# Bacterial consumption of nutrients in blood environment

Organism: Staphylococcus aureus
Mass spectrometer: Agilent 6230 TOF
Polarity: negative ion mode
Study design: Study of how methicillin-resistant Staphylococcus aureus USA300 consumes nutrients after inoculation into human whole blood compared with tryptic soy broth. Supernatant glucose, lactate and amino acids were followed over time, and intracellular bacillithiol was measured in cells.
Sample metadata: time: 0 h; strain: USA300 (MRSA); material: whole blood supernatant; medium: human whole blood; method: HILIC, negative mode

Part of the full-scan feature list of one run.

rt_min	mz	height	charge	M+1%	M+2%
1.59	471.173	1.8e4	-	-	-
1.59	313.067	1.8e4	-	-	-
1.59	393.132	1.4e4	-	-	-
1.59	418.128	1.1e4	-	-	-
1.59	540.269	9.5e3	-	-	-
1.59	212.039	9.2e3	-	-	-
1.59	539.274	8.7e3	-	-	-
1.59	526.256	8.3e3	-	-	-
1.59	378.925	7.1e3	-	-	-
1.59	116.957	6.6e3	-	-	-
1.61	144.031	3.5e4	-	-	-
1.61	63.992	3.2e4	-	-	-
1.61	280.047	2.6e4	-	-	-
1.61	62.987	2.2e4	-	-	-
1.61	320.098	2.0e4	-	-	-
1.61	497.299	1.8e4	-	-	-
1.61	306.057	1.5e4	-	-	-
1.61	382.114	1.4e4	-	-	-
1.61	161.967	1.3e4	-	-	-
1.61	292.086	8.6e3	-	-	-
1.61	158.848	8.3e3	-	-	-
1.61	444.153	7.5e3	-	-	-
1.63	196.045	2.5e4	-	-	-
1.63	329.113	2.2e4	-	-	-
1.63	257.816	1.5e4	-	-	-
1.63	256.008	1.3e4	-	-	-
1.63	358.118	1.3e4	-	-	-
1.63	433.179	1.3e4	-	-	-
1.63	528.230	9.2e3	-	-	-
1.63	259.812	8.2e3	-	-	-
1.63	145.023	8.0e3	-	-	-
1.63	340.105	7.0e3	-	-	-
1.63	183.026	6.7e3	-	-	-
1.63	434.082	6.3e3	-	-	-
1.64	259.021	3.2e4	-	-	-
1.64	230.082	2.0e4	-	-	-
1.64	325.077	1.7e4	-	-	-
1.64	331.086	1.2e4	-	-	-
1.64	268.063	1.0e4	-	-	-
1.64	255.821	9.0e3	-	-	-
